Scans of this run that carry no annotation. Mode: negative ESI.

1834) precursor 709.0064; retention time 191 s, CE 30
191.056 1.000, 355.093 0.366, 353.089 0.355, 192.059 0.329, 173.045 0.290, 193.061 0.279, 354.092 0.270, 179.035 0.170, 174.049 0.102, 180.038 0.083, 175.051 0.065, 135.045 0.037

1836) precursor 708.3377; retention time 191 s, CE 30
191.056 1.000, 354.092 0.354, 353.089 0.327, 192.059 0.275, 173.045 0.260, 179.035 0.169, 174.049 0.066, 180.038 0.064

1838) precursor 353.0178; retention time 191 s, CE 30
191.056 1.000, 135.045 0.193, 173.045 0.115, 179.035 0.065, 127.040 0.039

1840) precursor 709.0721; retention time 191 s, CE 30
191.056 1.000, 192.060 0.394, 355.094 0.335, 353.088 0.317, 173.046 0.305, 354.092 0.287, 193.061 0.238, 179.035 0.184, 180.038 0.090, 174.049 0.090, 175.050 0.070, 181.039 0.042

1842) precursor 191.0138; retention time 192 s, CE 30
109.029 1.000, 127.040 0.485, 108.020 0.408, 171.029 0.287

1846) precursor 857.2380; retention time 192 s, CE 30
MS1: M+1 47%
383.100 1.000, 353.088 0.684, 191.056 0.383, 341.089 0.311, 485.132 0.145, 503.139 0.123, 173.045 0.122, 179.034 0.045, 251.057 0.032

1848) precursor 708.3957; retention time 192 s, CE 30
191.056 1.000, 354.092 0.325, 353.088 0.292, 192.059 0.289, 173.045 0.268, 179.035 0.179, 174.049 0.082, 180.038 0.063

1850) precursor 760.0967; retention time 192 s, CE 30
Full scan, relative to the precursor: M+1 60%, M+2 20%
407.008 1.000, 598.064 0.947, 760.098 0.875, 408.016 0.627, 553.066 0.502, 362.011 0.253, 364.024 0.178, 275.970 0.166, 346.024 0.141, 379.012 0.110

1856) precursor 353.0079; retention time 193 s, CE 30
191.056 1.000, 135.045 0.208, 173.045 0.118, 179.035 0.070, 127.040 0.040

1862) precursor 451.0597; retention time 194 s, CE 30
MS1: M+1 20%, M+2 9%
191.056 1.000, 179.034 0.091, 173.046 0.057, 289.072 0.046, 191.135 0.039

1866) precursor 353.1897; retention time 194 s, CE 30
191.056 1.000, 135.045 0.215, 173.045 0.122, 179.035 0.071, 127.040 0.038

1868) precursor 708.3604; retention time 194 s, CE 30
191.056 1.000, 353.088 0.327, 354.091 0.304, 173.046 0.278, 192.060 0.268, 179.035 0.168, 174.049 0.081, 180.038 0.071, 135.045 0.032

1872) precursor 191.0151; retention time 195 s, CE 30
109.030 1.000, 127.040 0.894

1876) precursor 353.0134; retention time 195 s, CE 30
191.056 1.000, 135.045 0.215, 173.045 0.121, 179.035 0.069, 127.040 0.038

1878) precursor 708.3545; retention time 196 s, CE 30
191.056 1.000, 353.088 0.354, 354.092 0.351, 173.045 0.310, 192.059 0.288, 179.035 0.205, 180.039 0.079, 174.049 0.078, 135.045 0.033, 191.137 0.031

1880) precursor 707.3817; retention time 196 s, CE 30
191.056 1.000, 353.088 0.523, 173.045 0.294, 179.035 0.202, 135.045 0.034

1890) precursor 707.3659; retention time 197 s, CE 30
191.056 1.000, 353.088 0.525, 173.045 0.298, 179.035 0.202, 135.045 0.038

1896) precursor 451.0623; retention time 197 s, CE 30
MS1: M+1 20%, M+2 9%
191.056 1.000, 245.083 0.302, 289.072 0.294, 203.071 0.202, 179.036 0.135, 125.023 0.089, 109.030 0.088, 187.042 0.080, 135.045 0.075, 165.019 0.075, 137.025 0.063, 173.045 0.062, 205.050 0.061, 161.062 0.056, 227.071 0.049, 151.040 0.043, 221.083 0.035, 149.024 0.033

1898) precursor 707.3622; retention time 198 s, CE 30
191.056 1.000, 353.088 0.475, 173.045 0.283, 179.035 0.192

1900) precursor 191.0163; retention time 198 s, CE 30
127.041 1.000, 108.021 0.925

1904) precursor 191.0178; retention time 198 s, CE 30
127.038 1.000, 109.029 0.824, 108.020 0.454

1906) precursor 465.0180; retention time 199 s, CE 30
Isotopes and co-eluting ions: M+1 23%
191.056 1.000, 192.996 0.588, 385.059 0.103, 167.020 0.084, 375.069 0.083, 191.856 0.051

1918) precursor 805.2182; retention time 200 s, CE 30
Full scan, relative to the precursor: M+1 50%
191.056 1.000, 353.089 0.751, 263.075 0.122, 463.088 0.076, 179.056 0.073, 165.017 0.072, 221.065 0.072, 179.036 0.051

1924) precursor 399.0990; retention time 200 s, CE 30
191.056 1.000, 176.012 0.177, 135.044 0.145, 173.047 0.133, 161.023 0.049, 211.053 0.036

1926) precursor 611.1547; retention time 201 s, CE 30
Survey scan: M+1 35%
401.088 1.000, 371.079 0.962, 431.097 0.269, 407.080 0.175, 243.029 0.138, 473.108 0.128, 491.116 0.128, 413.089 0.125

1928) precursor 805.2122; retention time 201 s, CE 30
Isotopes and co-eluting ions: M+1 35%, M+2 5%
191.056 1.000, 353.089 0.891, 263.079 0.367, 463.087 0.232, 179.057 0.229, 221.066 0.212, 327.075 0.184, 165.023 0.105, 173.047 0.093

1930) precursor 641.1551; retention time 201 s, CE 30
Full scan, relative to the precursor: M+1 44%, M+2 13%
191.055 1.000, 405.096 0.965, 449.089 0.928, 199.041 0.690, 423.110 0.602, 125.023 0.354, 173.026 0.321, 489.100 0.282, 229.052 0.277

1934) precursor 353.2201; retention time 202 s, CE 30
191.056 1.000, 135.045 0.169, 173.045 0.087, 179.035 0.048, 127.039 0.035

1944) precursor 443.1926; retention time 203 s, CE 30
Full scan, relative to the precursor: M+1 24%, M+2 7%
443.196 1.000, 179.036 0.986, 191.057 0.921, 201.018 0.683, 135.046 0.645, 119.039 0.317

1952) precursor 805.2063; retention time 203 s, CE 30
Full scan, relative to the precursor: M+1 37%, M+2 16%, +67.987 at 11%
263.077 1.000, 165.020 0.685, 463.087 0.428, 179.056 0.390, 191.056 0.383, 353.088 0.277, 327.072 0.216, 221.066 0.170, 643.175 0.167, 674.886 0.125, 805.205 0.102, 315.074 0.090

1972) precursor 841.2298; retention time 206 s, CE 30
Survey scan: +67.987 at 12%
191.056 1.000, 353.088 0.960, 679.151 0.507, 517.121 0.162

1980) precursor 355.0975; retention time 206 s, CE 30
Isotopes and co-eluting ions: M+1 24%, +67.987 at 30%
160.016 1.000, 193.062 0.917, 191.057 0.753, 175.040 0.602, 192.059 0.516, 173.045 0.293

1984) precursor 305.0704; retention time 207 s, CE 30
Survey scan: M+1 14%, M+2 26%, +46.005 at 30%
225.113 1.000, 180.196 0.282

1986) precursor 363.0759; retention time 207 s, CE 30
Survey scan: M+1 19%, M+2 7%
363.076 1.000, 241.003 0.153

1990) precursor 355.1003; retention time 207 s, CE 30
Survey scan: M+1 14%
160.017 1.000, 175.041 0.640, 193.060 0.588, 192.060 0.373, 134.037 0.180, 191.056 0.170, 135.047 0.117, 132.022 0.115

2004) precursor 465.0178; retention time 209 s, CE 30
191.056 1.000, 303.087 0.569, 137.024 0.542, 192.997 0.407, 244.074 0.105, 166.027 0.079, 125.024 0.068, 385.061 0.067, 285.078 0.062, 151.040 0.061, 202.063 0.056, 165.020 0.042, 235.095 0.040, 270.052 0.035, 288.068 0.035, 165.056 0.034, 220.074 0.033, 259.097 0.031

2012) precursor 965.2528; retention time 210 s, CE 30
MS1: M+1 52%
965.248 1.000, 933.235 0.502, 771.177 0.489, 803.207 0.297, 611.145 0.186, 353.087 0.100

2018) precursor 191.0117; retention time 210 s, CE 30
191.053 1.000

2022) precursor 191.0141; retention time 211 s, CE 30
127.039 1.000, 137.023 0.436

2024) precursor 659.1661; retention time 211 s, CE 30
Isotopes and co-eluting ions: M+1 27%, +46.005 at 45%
305.070 1.000, 225.114 0.055

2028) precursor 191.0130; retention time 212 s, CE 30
127.039 1.000, 109.028 0.725

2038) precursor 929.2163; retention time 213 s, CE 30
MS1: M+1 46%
353.089 1.000, 191.056 0.556, 575.119 0.043, 353.878 0.036, 191.138 0.033

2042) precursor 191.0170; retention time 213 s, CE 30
111.046 1.000, 108.021 0.898

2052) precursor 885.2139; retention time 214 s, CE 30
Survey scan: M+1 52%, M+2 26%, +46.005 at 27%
531.117 1.000, 369.082 0.368, 885.208 0.145, 339.053 0.069, 191.056 0.044, 375.072 0.039, 353.088 0.037, 723.180 0.034

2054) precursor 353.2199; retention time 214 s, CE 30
191.056 1.000, 127.040 0.032

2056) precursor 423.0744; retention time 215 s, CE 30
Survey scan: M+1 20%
137.024 1.000, 285.038 0.670, 257.048 0.625, 191.055 0.567, 109.028 0.474, 255.030 0.394, 241.046 0.321

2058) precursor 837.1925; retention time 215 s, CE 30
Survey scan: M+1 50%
305.071 1.000

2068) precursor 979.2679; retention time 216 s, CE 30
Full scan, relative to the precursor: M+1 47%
979.272 1.000, 785.194 0.896, 947.249 0.202, 353.088 0.114, 817.180 0.102, 625.133 0.045

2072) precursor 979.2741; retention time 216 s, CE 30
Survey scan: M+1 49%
979.272 1.000, 785.196 0.991, 947.249 0.175, 817.187 0.171, 623.163 0.149, 353.090 0.105, 462.728 0.033

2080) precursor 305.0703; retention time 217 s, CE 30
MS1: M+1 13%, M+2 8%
225.112 1.000, 163.115 0.242

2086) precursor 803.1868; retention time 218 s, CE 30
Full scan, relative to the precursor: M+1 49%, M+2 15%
641.152 1.000, 803.190 0.856, 449.088 0.689, 353.087 0.531, 405.098 0.378, 191.055 0.358, 423.110 0.326, 623.133 0.233, 651.137 0.155, 173.045 0.115, 431.081 0.092, 641.788 0.072, 313.199 0.065

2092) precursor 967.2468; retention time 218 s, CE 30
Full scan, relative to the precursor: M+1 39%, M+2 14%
383.099 1.000, 967.257 0.900, 805.211 0.513, 503.143 0.443, 341.088 0.355, 485.132 0.257, 639.159 0.247, 463.089 0.132, 787.211 0.130, 804.210 0.123, 477.105 0.109, 425.108 0.107, 621.154 0.105, 519.118 0.102, 773.182 0.094, 504.144 0.062

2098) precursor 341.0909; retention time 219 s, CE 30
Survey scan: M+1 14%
341.090 1.000, 137.024 0.533

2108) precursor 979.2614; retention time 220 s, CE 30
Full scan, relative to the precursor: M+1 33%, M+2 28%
979.274 1.000, 785.196 0.656, 625.145 0.491, 947.248 0.262, 353.088 0.169, 817.195 0.112, 191.056 0.107, 623.159 0.082, 785.155 0.071, 817.222 0.062, 588.976 0.030, 947.192 0.027, 353.959 0.026

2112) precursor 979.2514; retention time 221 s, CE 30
625.143 1.000, 785.196 0.668, 353.087 0.503, 817.210 0.185, 191.056 0.159, 947.251 0.136, 172.059 0.069, 623.164 0.058, 595.577 0.035

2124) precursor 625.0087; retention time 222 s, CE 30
300.028 1.000, 301.036 0.153, 178.998 0.043, 445.078 0.035

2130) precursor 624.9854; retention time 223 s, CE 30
300.028 1.000, 301.036 0.155, 178.998 0.041, 445.078 0.033

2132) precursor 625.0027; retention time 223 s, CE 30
300.028 1.000, 301.036 0.166, 178.998 0.042, 445.078 0.033

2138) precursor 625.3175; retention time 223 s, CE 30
300.028 1.000, 301.036 0.154, 271.025 0.052, 178.998 0.042, 445.078 0.032

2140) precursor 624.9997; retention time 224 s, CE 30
300.028 1.000, 301.035 0.149, 178.998 0.049, 445.078 0.032

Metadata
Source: Ipomoea batatas
MS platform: Shimadzu LCMS-9030
Preparation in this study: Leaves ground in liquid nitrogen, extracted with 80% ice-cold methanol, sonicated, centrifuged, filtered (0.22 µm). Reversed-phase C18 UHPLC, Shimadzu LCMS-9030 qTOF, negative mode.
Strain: Bellevue
Extract: 80% methanol
Method: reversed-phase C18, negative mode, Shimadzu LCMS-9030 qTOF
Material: leaves
Study: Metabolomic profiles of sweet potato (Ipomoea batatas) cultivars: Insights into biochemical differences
